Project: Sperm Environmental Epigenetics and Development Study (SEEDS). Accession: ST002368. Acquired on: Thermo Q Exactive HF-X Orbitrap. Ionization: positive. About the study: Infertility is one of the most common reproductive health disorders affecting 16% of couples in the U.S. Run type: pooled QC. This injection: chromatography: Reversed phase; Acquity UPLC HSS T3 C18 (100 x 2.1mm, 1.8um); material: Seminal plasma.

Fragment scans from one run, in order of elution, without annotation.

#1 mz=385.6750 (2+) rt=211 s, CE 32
70.0653 = 51
72.0808 = 16
112.0870 = 21
113.0709 = 11
115.0867 = 17
116.0707 = 62
158.0927 = 100
175.1191 = 60
183.1130 = 73
368.1938 = 12

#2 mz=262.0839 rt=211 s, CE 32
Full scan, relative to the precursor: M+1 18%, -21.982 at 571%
218.0942 = 100
262.0838 = 18

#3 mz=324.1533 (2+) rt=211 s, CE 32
70.0289 = 38
70.0655 = 17
72.0808 = 43
84.0446 = 19
102.0555 = 22
187.1081 = 100
196.1122 = 23
324.1522 = 18
433.2031 = 78
532.2732 = 19

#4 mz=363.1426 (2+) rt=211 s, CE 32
84.0442 = 16
84.0809 = 12
129.1024 = 26
331.6237 = 9
332.1200 = 26
340.6315 = 22
345.6244 = 13
354.6291 = 59
355.1312 = 17
363.1421 = 100

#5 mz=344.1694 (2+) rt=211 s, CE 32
72.0808 = 25
84.0445 = 71
101.0711 = 25
102.0548 = 33
129.1023 = 30
130.0501 = 100
147.0763 = 69
199.0715 = 25
355.1591 = 30
454.2341 = 28

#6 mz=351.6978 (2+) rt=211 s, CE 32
70.0655 = 13
84.0445 = 27
86.0967 = 11
102.0556 = 15
110.0711 = 19
286.6460 = 10
287.1744 = 11
295.1556 = 41
295.6571 = 11
351.6981 = 100

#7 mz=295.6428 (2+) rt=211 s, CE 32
70.0650 = 25
72.0806 = 30
84.0441 = 16
88.0392 = 22
115.0869 = 18
127.0867 = 30
142.0868 = 17
148.0596 = 19
187.1078 = 100
376.1828 = 72

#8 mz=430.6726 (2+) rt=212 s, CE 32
84.0446 = 100
84.0808 = 80
88.0402 = 25
101.0715 = 36
102.0549 = 30
110.0714 = 40
129.1020 = 78
130.0498 = 91
147.0763 = 100
262.1035 = 28

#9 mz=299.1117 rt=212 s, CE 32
73.0471 = 2
166.0724 = 70
167.0749 = 100
265.0202 = 6
267.0043 = 3
281.0511 = 23
283.0364 = 10
285.0294 = 4

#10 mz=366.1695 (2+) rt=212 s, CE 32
84.0445 = 100
86.0966 = 30
87.0553 = 30
88.0393 = 56
101.0709 = 21
102.0551 = 40
130.0500 = 69
147.0765 = 56
200.1398 = 60
228.1342 = 44

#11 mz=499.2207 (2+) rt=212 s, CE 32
86.0965 = 44
88.0393 = 32
110.0713 = 34
155.1185 = 20
156.0769 = 32
183.1126 = 24
200.1391 = 100
228.1340 = 16
244.0902 = 14
770.3074 = 41

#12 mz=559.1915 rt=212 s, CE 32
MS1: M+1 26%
70.0655 = 2
86.0973 = 3
187.1459 = 2
218.0941 = 100
262.0839 = 80
262.1478 = 4

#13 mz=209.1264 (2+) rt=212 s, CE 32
70.0652 = 28
84.0446 = 50
86.0965 = 100
112.0872 = 38
120.5764 = 19
134.5745 = 13
209.1298 = 19
240.1455 = 31
268.1401 = 57
288.2036 = 30

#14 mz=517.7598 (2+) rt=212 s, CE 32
84.0444 = 33
84.0808 = 23
101.0709 = 16
129.0661 = 26
129.1015 = 14
130.0500 = 58
147.0765 = 100
240.0928 = 16
490.2629 = 20
888.4435 = 13

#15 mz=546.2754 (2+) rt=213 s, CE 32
102.0550 = 5
129.0663 = 4
147.0762 = 6
175.0709 = 3
489.2537 = 5
489.7603 = 3
501.7578 = 4
537.7631 = 30
538.2631 = 12
546.2760 = 100

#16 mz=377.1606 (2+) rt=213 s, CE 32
84.0446 = 22
86.0965 = 54
87.0554 = 42
88.0394 = 100
183.1137 = 27
200.1396 = 91
211.1082 = 23
360.1351 = 29
526.1880 = 67
649.2542 = 27

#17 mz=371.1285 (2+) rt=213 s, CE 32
60.0447 = 46
84.0445 = 24
84.0808 = 47
86.0964 = 28
106.0500 = 100
110.0714 = 33
120.0810 = 95
129.1024 = 40
238.9737 = 36
317.0052 = 18

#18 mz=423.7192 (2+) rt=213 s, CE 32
84.0445 = 70
88.0395 = 51
110.0714 = 68
136.0756 = 59
159.0767 = 67
358.1721 = 31
414.7148 = 78
415.2144 = 27
423.7195 = 100
502.8902 = 34

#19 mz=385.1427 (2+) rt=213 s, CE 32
84.0441 = 44
116.0711 = 35
158.0927 = 60
175.1195 = 43
183.1136 = 48
240.5983 = 68
252.9885 = 33
267.6000 = 49
276.1164 = 93
312.1078 = 100

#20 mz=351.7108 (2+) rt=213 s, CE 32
72.0809 = 40
84.0810 = 17
86.0965 = 100
129.1024 = 82
185.1651 = 95
186.1237 = 25
213.1600 = 26
257.1597 = 13
344.1936 = 16
490.2627 = 51

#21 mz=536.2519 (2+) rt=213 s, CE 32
110.0714 = 49
253.0930 = 10
421.7169 = 25
422.2182 = 9
462.2436 = 9
527.2480 = 10
527.7416 = 18
536.2524 = 100
590.3408 = 10
705.3668 = 11

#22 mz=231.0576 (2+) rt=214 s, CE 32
75.0445 = 100
112.9905 = 52
113.0354 = 92
136.9052 = 80
164.8997 = 55
168.9930 = 83
170.9144 = 63
187.0005 = 86
188.9242 = 62
216.9181 = 49

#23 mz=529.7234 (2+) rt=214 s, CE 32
84.0444 = 36
84.0809 = 26
101.0710 = 32
110.0715 = 100
129.1024 = 78
227.0662 = 29
301.1288 = 35
355.1228 = 33
445.2409 = 72
642.8002 = 26

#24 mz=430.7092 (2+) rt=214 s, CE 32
84.0444 = 87
84.0809 = 73
86.0963 = 26
101.0714 = 34
102.0552 = 22
129.1024 = 78
130.0496 = 82
147.0768 = 100
262.1033 = 33
714.3365 = 23

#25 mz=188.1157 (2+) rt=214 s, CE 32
70.0288 = 100
74.0237 = 28
84.0808 = 85
86.0965 = 44
117.0746 = 8
129.1024 = 80
147.1128 = 23
173.9941 = 8
243.1715 = 22
260.1967 = 52

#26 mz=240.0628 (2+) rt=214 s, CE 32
54.3688 = 49
59.9651 = 44
60.0222 = 87
75.0444 = 70
115.5427 = 46
125.9884 = 53
150.9800 = 74
161.3348 = 54
226.0482 = 100
302.7670 = 46

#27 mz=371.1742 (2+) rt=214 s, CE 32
60.0448 = 58
84.0809 = 97
106.0500 = 100
110.0715 = 74
120.0808 = 97
129.1022 = 51
130.0658 = 82
349.8055 = 57
364.4825 = 67
364.8162 = 52

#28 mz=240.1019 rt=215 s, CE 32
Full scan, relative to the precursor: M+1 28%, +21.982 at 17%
60.0225 = 1
60.0278 = 1
181.9192 = 1
226.0498 = 3
227.0228 = 1
229.0008 = 1
240.1025 = 100

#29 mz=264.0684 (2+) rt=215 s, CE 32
84.0445 = 100
102.0551 = 65
219.0530 = 67
232.0614 = 18
241.0655 = 53
242.0553 = 54
255.0637 = 27
264.0688 = 87
290.0460 = 17
308.0540 = 20

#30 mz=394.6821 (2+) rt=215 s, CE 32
84.0443 = 33
84.0808 = 34
110.0721 = 100
129.1025 = 31
136.0755 = 59
162.0916 = 43
195.0883 = 42
291.1348 = 50
385.6769 = 97
386.1796 = 46

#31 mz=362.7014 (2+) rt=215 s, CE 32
84.0812 = 16
86.0966 = 41
88.0392 = 22
110.0712 = 26
129.1025 = 14
185.1661 = 16
187.1439 = 100
215.1390 = 36
362.7005 = 25
512.2451 = 19

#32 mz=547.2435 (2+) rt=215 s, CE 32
84.0443 = 9
84.0806 = 14
110.0716 = 43
119.0815 = 8
129.1016 = 20
483.1928 = 19
483.6965 = 9
538.2497 = 9
538.7444 = 8
547.2413 = 100

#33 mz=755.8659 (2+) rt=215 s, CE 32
110.0714 = 6
129.1024 = 9
157.0969 = 3
216.0980 = 3
261.1554 = 4
295.1400 = 2
332.1946 = 3
746.8631 = 6
747.3494 = 6
755.8691 = 100

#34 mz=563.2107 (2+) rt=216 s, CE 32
84.0445 = 22
84.0810 = 24
110.0712 = 100
129.1020 = 32
130.0651 = 11
136.0749 = 11
159.0760 = 15
253.0913 = 12
541.2957 = 46
541.7785 = 33

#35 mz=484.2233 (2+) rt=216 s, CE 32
84.0446 = 25
84.0808 = 9
110.0715 = 100
111.0744 = 13
136.0751 = 23
165.0546 = 9
209.1383 = 18
237.1352 = 11
479.2190 = 15
484.2246 = 15

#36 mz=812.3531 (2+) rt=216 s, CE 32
129.1028 = 100
216.0959 = 37
225.0968 = 59
230.1125 = 32
305.1342 = 45
332.2054 = 36
366.1478 = 34
534.2951 = 34
649.2958 = 62

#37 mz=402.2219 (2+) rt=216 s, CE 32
70.0653 = 6
74.0601 = 16
84.0445 = 6
203.1026 = 8
222.6561 = 8
230.6345 = 7
287.1772 = 13
345.6800 = 37
346.1813 = 10
402.2219 = 100

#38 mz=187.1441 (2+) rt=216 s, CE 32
74.0602 = 30
84.0442 = 19
86.0965 = 88
101.0709 = 100
116.0707 = 41
142.1230 = 80
143.1177 = 28
147.1134 = 21
172.9928 = 36
187.1441 = 94

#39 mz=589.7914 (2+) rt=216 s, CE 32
102.0551 = 6
129.0663 = 5
147.0766 = 7
187.1443 = 16
532.7703 = 6
581.2791 = 28
581.7791 = 13
589.7917 = 100
775.8420 = 6
777.8506 = 8

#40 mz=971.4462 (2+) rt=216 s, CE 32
164.1181 = 52
209.1397 = 100
237.1345 = 55
334.1511 = 24
352.1613 = 25
652.2696 = 32
962.4281 = 26
962.9240 = 40
1038.5319 = 27
1290.6202 = 32

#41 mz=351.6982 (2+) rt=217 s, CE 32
70.0652 = 13
84.0444 = 29
86.0964 = 13
102.0550 = 15
222.6559 = 11
286.1509 = 12
287.1792 = 11
295.1561 = 45
295.6574 = 10
351.6980 = 100

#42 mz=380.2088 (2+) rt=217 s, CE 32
70.0651 = 13
84.0451 = 13
102.0547 = 8
141.0655 = 10
159.0775 = 7
222.6572 = 8
287.1787 = 12
323.6674 = 42
324.1679 = 15
380.2106 = 100

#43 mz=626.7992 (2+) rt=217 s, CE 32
110.0713 = 6
129.1028 = 5
136.0756 = 13
378.1427 = 3
432.2208 = 3
562.7729 = 10
563.2764 = 4
574.7924 = 4
618.2971 = 8
626.8004 = 100

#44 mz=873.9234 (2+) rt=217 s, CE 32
129.1025 = 3
187.1441 = 19
694.2934 = 3
758.3448 = 4
766.8602 = 19
767.3524 = 12
767.8445 = 3
865.4143 = 4
873.9139 = 100
1532.6656 = 5

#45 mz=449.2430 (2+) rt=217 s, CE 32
84.0807 = 28
110.0714 = 100
129.1025 = 62
147.0768 = 29
166.0616 = 50
220.1078 = 32
237.1346 = 72
399.7091 = 65
449.2453 = 83
661.3560 = 39

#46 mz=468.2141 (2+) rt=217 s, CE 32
70.0654 = 100
84.0443 = 34
84.0806 = 36
86.0963 = 42
101.0713 = 26
110.0712 = 40
129.1026 = 64
187.1457 = 36
247.0927 = 27
280.9395 = 27

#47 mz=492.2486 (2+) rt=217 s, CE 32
70.0651 = 18
84.0444 = 21
84.0808 = 21
86.0963 = 16
110.0716 = 100
129.1018 = 27
133.0607 = 14
136.0763 = 16
209.1386 = 11
492.2489 = 65

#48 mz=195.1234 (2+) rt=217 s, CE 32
84.0448 = 21
84.0807 = 29
84.9593 = 27
105.9348 = 64
123.9461 = 17
140.6042 = 34
149.9610 = 100
163.6069 = 31
167.9711 = 27
238.1538 = 28

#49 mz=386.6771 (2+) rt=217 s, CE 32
60.0447 = 26
84.0809 = 39
87.0554 = 44
88.0394 = 84
110.0714 = 100
129.1024 = 53
130.0656 = 48
253.0934 = 27
375.4972 = 32
381.1726 = 31

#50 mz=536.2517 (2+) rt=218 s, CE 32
84.0808 = 12
110.0717 = 76
129.1025 = 24
421.7242 = 24
462.2428 = 10
527.2480 = 32
527.7483 = 23
536.2546 = 100
590.3311 = 15
705.3588 = 14

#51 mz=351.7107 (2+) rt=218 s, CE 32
70.0654 = 24
84.0445 = 47
102.0552 = 25
222.6558 = 23
286.1509 = 24
286.6440 = 21
287.1787 = 24
295.1563 = 100
295.6577 = 24
343.1872 = 21

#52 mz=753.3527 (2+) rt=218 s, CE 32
110.0714 = 16
129.1025 = 7
187.1443 = 44
195.0884 = 8
276.1546 = 9
572.7648 = 9
646.2873 = 100
646.7895 = 37
753.3558 = 87
1291.5740 = 13

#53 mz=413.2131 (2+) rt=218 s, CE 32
70.0650 = 5
110.0716 = 5
112.0868 = 4
347.6660 = 22
348.1651 = 6
356.6691 = 7
391.1967 = 7
404.2090 = 6
404.7119 = 6
413.2121 = 100

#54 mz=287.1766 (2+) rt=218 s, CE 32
70.0653 = 12
84.0444 = 14
86.0964 = 13
112.0872 = 9
221.6295 = 11
222.6577 = 10
230.6353 = 61
231.1368 = 11
278.1732 = 10
287.1772 = 100

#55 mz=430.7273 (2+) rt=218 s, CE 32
72.0809 = 29
84.0445 = 25
84.0809 = 14
101.0711 = 21
129.1024 = 100
130.0499 = 30
147.0766 = 36
152.0568 = 36
157.0973 = 25
234.1086 = 12

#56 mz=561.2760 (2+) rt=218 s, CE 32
84.0445 = 19
84.0808 = 14
101.0711 = 11
129.1022 = 16
130.0501 = 58
147.0767 = 100
216.1353 = 7
218.1138 = 15
362.1670 = 14
975.4777 = 9

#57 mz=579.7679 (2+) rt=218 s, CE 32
110.0713 = 50
129.1025 = 14
253.0934 = 12
465.2366 = 20
508.9202 = 9
571.2567 = 17
571.7543 = 9
579.7686 = 100
677.3641 = 10
792.3972 = 9

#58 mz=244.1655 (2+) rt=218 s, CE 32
84.0445 = 31
86.0966 = 100
87.1005 = 28
129.1024 = 25
132.1025 = 34
133.1056 = 33
185.1650 = 27
198.1310 = 59
204.1341 = 29
275.1716 = 36

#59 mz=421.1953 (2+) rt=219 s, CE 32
70.0653 = 24
84.0448 = 17
84.0808 = 14
110.0716 = 47
129.1032 = 18
297.1481 = 21
390.6729 = 22
399.1833 = 100
399.6801 = 27
421.1989 = 67

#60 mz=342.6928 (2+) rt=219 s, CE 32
70.0654 = 13
84.0444 = 21
86.0964 = 14
112.0870 = 9
166.1141 = 6
222.6560 = 7
286.1509 = 43
286.6474 = 23
313.1702 = 11
342.6930 = 100

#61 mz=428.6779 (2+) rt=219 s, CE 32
70.0655 = 33
84.0446 = 24
88.0395 = 17
110.0712 = 45
112.0873 = 17
136.0760 = 18
305.1344 = 18
363.1437 = 40
406.6667 = 26
407.1673 = 100

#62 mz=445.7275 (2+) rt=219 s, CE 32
70.0653 = 100
84.0809 = 39
86.0965 = 70
101.0712 = 20
110.0714 = 33
129.1026 = 40
142.1088 = 40
156.0769 = 23
187.1443 = 80
522.2233 = 32

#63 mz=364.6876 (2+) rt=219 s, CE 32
84.0443 = 8
203.1171 = 9
243.0426 = 11
255.0420 = 42
273.0525 = 18
308.1447 = 21
317.0221 = 9
334.0291 = 8
347.0358 = 100
364.6873 = 35

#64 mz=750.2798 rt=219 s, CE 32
58.9206 = 67
59.0279 = 62
64.9177 = 80
138.0549 = 100
153.0660 = 93
259.0950 = 86
467.8123 = 85

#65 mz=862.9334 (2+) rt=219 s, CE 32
129.1024 = 10
187.1443 = 21
261.1558 = 5
332.1947 = 5
747.3628 = 4
755.8703 = 38
756.3598 = 25
756.8463 = 7
854.4368 = 4
862.9226 = 100

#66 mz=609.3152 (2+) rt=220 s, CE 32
129.1024 = 9
144.0771 = 6
172.0720 = 17
271.1411 = 9
576.3097 = 7
600.8057 = 8
609.3160 = 100
691.3344 = 9
819.4327 = 7
947.4943 = 6

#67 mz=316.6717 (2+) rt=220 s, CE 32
70.0655 = 31
74.0602 = 100
84.0445 = 59
100.0217 = 30
187.1076 = 51
203.0492 = 62
414.7140 = 29
416.2607 = 74
423.7130 = 34
531.2847 = 35

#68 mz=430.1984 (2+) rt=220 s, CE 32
72.0811 = 31
84.0444 = 45
88.0395 = 22
101.0717 = 37
110.0718 = 44
129.1023 = 100
130.0511 = 48
147.0774 = 59
156.0769 = 42
157.0991 = 20

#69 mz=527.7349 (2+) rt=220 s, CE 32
75.0440 = 27
84.0440 = 24
86.0967 = 31
110.0714 = 100
126.0550 = 26
129.1019 = 28
156.0766 = 25
186.0764 = 21
201.1217 = 38
797.4301 = 24

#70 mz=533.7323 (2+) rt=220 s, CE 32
84.0445 = 11
84.0807 = 13
110.0715 = 100
129.1030 = 9
195.0860 = 17
301.1288 = 10
484.7425 = 75
485.2465 = 32
533.7316 = 55
649.8164 = 10

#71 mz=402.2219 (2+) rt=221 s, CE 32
74.0600 = 11
84.0440 = 8
86.0966 = 5
110.0714 = 8
156.0770 = 8
222.6569 = 7
287.1773 = 10
345.6805 = 32
346.1840 = 9
402.2226 = 100

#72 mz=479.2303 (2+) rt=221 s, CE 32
72.0809 = 11
84.0444 = 34
84.0809 = 11
110.0715 = 100
136.0753 = 33
182.0814 = 13
209.1397 = 18
237.1326 = 12
474.4607 = 12
479.2263 = 14

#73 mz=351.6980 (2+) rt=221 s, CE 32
70.0652 = 12
84.0444 = 26
86.0960 = 10
102.0550 = 14
129.1025 = 16
222.6558 = 10
295.1555 = 44
313.1704 = 10
342.6892 = 12
351.6972 = 100

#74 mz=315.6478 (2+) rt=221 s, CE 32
70.0650 = 58
84.0810 = 20
100.0220 = 18
102.0370 = 39
116.0712 = 23
187.1090 = 89
199.0896 = 49
203.0488 = 39
227.0842 = 18
301.0586 = 100

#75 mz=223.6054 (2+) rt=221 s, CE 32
56.0497 = 9
84.0445 = 14
110.0713 = 16
156.0770 = 26
207.0325 = 100
208.0330 = 17
209.0115 = 26
226.0434 = 69
227.0215 = 29
319.1398 = 8

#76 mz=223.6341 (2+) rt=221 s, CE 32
56.0498 = 9
84.0445 = 11
110.0714 = 17
156.0770 = 22
207.0325 = 89
208.0328 = 19
209.0119 = 28
226.0435 = 100
227.0216 = 39
319.1381 = 7

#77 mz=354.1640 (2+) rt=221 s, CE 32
60.0447 = 100
72.0808 = 48
76.0393 = 33
84.0444 = 28
129.0659 = 31
145.0604 = 16
163.0714 = 94
240.0979 = 40
392.1562 = 23
410.1676 = 16

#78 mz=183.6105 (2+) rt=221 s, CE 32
70.0651 = 35
84.9596 = 58
86.0964 = 86
110.0715 = 100
116.0708 = 40
132.9592 = 36
137.0724 = 45
150.9656 = 54
166.0516 = 54
235.1181 = 79

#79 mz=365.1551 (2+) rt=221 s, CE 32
60.0447 = 57
72.0808 = 34
84.0445 = 96
102.0551 = 45
129.0660 = 91
163.0713 = 87
185.0534 = 50
240.0977 = 88
371.1539 = 100
472.2030 = 91

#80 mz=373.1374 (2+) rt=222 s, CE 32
84.0442 = 11
313.6111 = 11
335.6212 = 19
336.1195 = 11
342.1181 = 17
355.1306 = 11
355.6192 = 11
364.1319 = 100
364.6270 = 43
373.1332 = 38

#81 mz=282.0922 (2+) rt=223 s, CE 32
70.0653 = 19
84.0445 = 49
86.0962 = 20
136.0755 = 34
267.0856 = 42
270.8100 = 15
284.0298 = 16
300.0621 = 100
349.1679 = 28
350.1903 = 20

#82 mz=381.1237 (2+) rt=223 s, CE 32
84.0442 = 79
102.0551 = 35
110.0716 = 39
120.0811 = 38
130.0497 = 37
147.0763 = 100
234.1082 = 36
341.1021 = 46
350.1057 = 37
372.1197 = 58

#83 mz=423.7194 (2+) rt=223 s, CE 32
72.0804 = 10
74.0600 = 13
84.0443 = 23
110.0715 = 63
129.1018 = 10
358.1755 = 15
367.1786 = 21
414.7161 = 39
415.2136 = 16
423.7184 = 100

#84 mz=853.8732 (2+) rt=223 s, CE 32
253.0941 = 8
645.8113 = 7
703.3287 = 8
703.8330 = 5
796.3787 = 5
796.8689 = 7
844.8798 = 5
845.3648 = 9
845.8738 = 5
853.8661 = 100

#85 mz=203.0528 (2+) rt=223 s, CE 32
56.9650 = 4
84.0810 = 4
86.0965 = 3
112.1122 = 54
129.1388 = 100
132.1022 = 7
157.0766 = 6
185.0056 = 4
189.0009 = 11
203.0522 = 3

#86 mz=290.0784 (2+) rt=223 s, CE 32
84.0444 = 27
85.0285 = 57
101.0596 = 27
129.0546 = 17
156.1020 = 37
202.1072 = 100
213.0756 = 17
218.8680 = 20
231.0872 = 43
244.1204 = 16

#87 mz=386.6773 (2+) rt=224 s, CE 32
70.0649 = 8
72.0809 = 47
84.0442 = 14
84.0803 = 12
110.0714 = 100
129.1021 = 11
136.0759 = 10
270.1226 = 10
377.1719 = 7
539.2337 = 7

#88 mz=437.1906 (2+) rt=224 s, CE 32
84.0444 = 37
84.0809 = 12
102.0552 = 12
110.0714 = 36
129.1023 = 12
136.0758 = 84
167.0919 = 12
195.0852 = 23
276.1549 = 14
437.1906 = 100

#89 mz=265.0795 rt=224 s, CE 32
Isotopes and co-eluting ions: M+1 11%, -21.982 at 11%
84.0452 = 28
84.9592 = 23
149.0325 = 100
178.0499 = 51
196.0591 = 34
206.9943 = 32

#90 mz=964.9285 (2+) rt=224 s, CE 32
164.1184 = 6
209.1397 = 13
237.1343 = 8
538.2227 = 4
955.9097 = 6
956.4083 = 6
964.9152 = 100
1024.5286 = 4
1276.6066 = 5
1391.6385 = 4

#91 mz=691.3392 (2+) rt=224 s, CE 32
110.0714 = 10
129.1022 = 9
216.0987 = 4
218.1502 = 6
634.7990 = 16
635.2992 = 7
646.8161 = 6
682.3367 = 4
682.8249 = 4
691.3406 = 100

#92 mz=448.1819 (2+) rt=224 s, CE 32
72.0808 = 100
84.0445 = 18
88.0394 = 11
110.0715 = 29
136.0753 = 23
159.0766 = 22
165.0544 = 8
182.0814 = 11
564.5871 = 12
564.9128 = 9

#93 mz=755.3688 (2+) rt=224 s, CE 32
110.0715 = 7
129.1027 = 15
130.0498 = 3
195.0837 = 4
240.1384 = 3
661.3293 = 3
694.3395 = 3
746.8694 = 6
755.3679 = 100
798.3875 = 5

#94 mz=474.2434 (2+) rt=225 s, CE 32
70.0651 = 52
86.0965 = 100
110.0713 = 87
126.0552 = 31
243.1386 = 52
436.1815 = 29
465.2384 = 43
474.2450 = 94
653.7665 = 73
654.2705 = 47

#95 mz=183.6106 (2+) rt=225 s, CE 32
69.0334 = 25
104.9639 = 25
105.0336 = 22
105.9347 = 34
124.0484 = 21
132.9586 = 45
137.0794 = 100
148.0485 = 24
150.9655 = 39
166.0553 = 83

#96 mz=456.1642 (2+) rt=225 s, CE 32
70.0654 = 55
84.0445 = 60
110.0717 = 100
129.1032 = 42
342.6179 = 58
382.6352 = 63
383.1372 = 43
418.1345 = 32
440.6314 = 34
446.6402 = 33

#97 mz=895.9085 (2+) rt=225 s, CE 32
215.1030 = 4
253.0921 = 4
638.8046 = 4
788.8636 = 6
789.3598 = 5
887.3905 = 6
887.8881 = 3
895.9011 = 100
1024.5188 = 3
1139.5441 = 3

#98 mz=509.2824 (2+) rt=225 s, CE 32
84.0808 = 26
129.1023 = 100
186.1238 = 15
240.1343 = 27
371.2284 = 10
419.2251 = 10
500.2774 = 23
509.2829 = 42
548.2675 = 10
647.3363 = 10

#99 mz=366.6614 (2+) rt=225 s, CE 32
84.0445 = 100
86.0967 = 54
88.0393 = 60
102.0557 = 47
130.0506 = 56
138.0551 = 60
147.0772 = 52
200.1397 = 57
201.1240 = 40
251.1265 = 68

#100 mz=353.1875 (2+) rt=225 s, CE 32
88.0394 = 27
130.0657 = 38
132.0809 = 35
143.0452 = 37
159.0916 = 31
274.1184 = 40
276.1666 = 40
295.6738 = 33
353.1872 = 100
404.2613 = 53

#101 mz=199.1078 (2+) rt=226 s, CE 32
74.0963 = 65
100.0757 = 19
121.0762 = 24
135.0916 = 21
144.9975 = 25
163.0873 = 71
168.9744 = 41
181.0956 = 47
184.9690 = 100
199.1087 = 90

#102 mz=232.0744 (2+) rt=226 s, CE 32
60.0811 = 10
85.0285 = 100
144.1014 = 3
173.0810 = 31

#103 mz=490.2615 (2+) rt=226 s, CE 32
110.0711 = 15
129.1020 = 17
141.5247 = 9
185.5511 = 19
227.0006 = 9
229.5771 = 8
259.1137 = 100
259.6167 = 18
374.6881 = 24
490.2646 = 14

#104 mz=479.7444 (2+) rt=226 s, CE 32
70.0654 = 16
84.0809 = 34
86.0964 = 19
110.0719 = 22
129.1024 = 100
186.1245 = 17
240.1345 = 26
471.2728 = 21
490.2599 = 18
702.4199 = 13

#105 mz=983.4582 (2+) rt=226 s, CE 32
187.1442 = 16
195.0871 = 4
428.1780 = 5
867.8792 = 3
876.3887 = 19
876.8871 = 14
877.3846 = 4
974.4468 = 3
974.9440 = 4
983.4508 = 100

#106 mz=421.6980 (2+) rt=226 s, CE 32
74.0601 = 60
84.0810 = 36
106.0500 = 64
120.0809 = 64
129.1024 = 62
140.0709 = 34
168.0650 = 20
203.1027 = 100
231.0984 = 55
612.2991 = 54

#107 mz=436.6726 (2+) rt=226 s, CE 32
70.0653 = 100
76.0396 = 21
84.0445 = 47
101.0710 = 36
163.0713 = 29
181.0603 = 26
199.0718 = 18
227.0658 = 42
260.1255 = 37
355.1255 = 29

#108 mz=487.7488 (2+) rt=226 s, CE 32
72.0809 = 71
84.0445 = 36
88.0394 = 47
129.1022 = 43
130.0501 = 62
147.0766 = 100
172.0716 = 76
234.1084 = 57
271.1401 = 58
704.3561 = 34

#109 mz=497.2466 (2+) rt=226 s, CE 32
84.0445 = 47
101.0713 = 27
110.0714 = 32
130.0500 = 49
147.0765 = 58
268.1399 = 36
405.2013 = 19
488.7350 = 32
497.2477 = 100
847.4112 = 19

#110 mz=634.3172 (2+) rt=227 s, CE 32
102.0551 = 9
110.0716 = 15
129.1024 = 26
130.0499 = 7
147.0765 = 7
195.0858 = 5
234.1085 = 8
419.2262 = 6
556.2859 = 7
634.3174 = 100

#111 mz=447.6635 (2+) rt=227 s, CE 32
70.0652 = 92
72.0807 = 97
84.0445 = 100
101.0709 = 66
110.0716 = 54
181.0605 = 46
227.0664 = 60
282.1075 = 41
369.1372 = 75
540.2039 = 82

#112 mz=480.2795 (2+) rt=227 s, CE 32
84.0808 = 27
110.0714 = 25
129.1024 = 100
186.1241 = 18
240.1348 = 26
371.2294 = 11
471.2767 = 17
480.2809 = 26
490.2645 = 14
589.3331 = 12

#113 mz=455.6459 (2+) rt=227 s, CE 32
70.0650 = 6
84.0442 = 7
333.6120 = 5
334.1054 = 7
342.6150 = 14
418.1329 = 5
427.1379 = 13
446.6401 = 6
447.1323 = 9
455.6462 = 100

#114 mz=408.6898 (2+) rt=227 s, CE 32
72.0810 = 21
84.0445 = 24
84.0808 = 41
129.1024 = 100
240.1338 = 27
243.0979 = 34
271.0922 = 36
328.1140 = 30
363.1654 = 21
408.6903 = 43

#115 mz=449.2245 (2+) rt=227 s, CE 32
72.0809 = 97
84.0443 = 15
110.0714 = 50
136.0760 = 14
156.0766 = 32
159.0778 = 14
335.1667 = 10
449.2271 = 100
564.5854 = 12
564.9106 = 11

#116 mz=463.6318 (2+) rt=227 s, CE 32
70.0653 = 12
84.0445 = 16
85.0289 = 18
110.0716 = 17
126.0564 = 11
129.1028 = 13
177.3151 = 6
201.1232 = 16
232.1548 = 100
454.6355 = 12

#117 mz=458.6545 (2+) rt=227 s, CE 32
70.0653 = 14
72.0809 = 18
84.0445 = 23
84.0809 = 9
110.0714 = 18
128.3797 = 7
129.1020 = 11
458.6552 = 100
808.7390 = 7
894.3107 = 24

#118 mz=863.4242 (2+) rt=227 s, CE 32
129.1024 = 8
147.1132 = 4
187.1441 = 22
262.1404 = 8
295.1415 = 4
333.1778 = 6
756.3611 = 36
756.8516 = 20
757.3557 = 5
863.4158 = 100
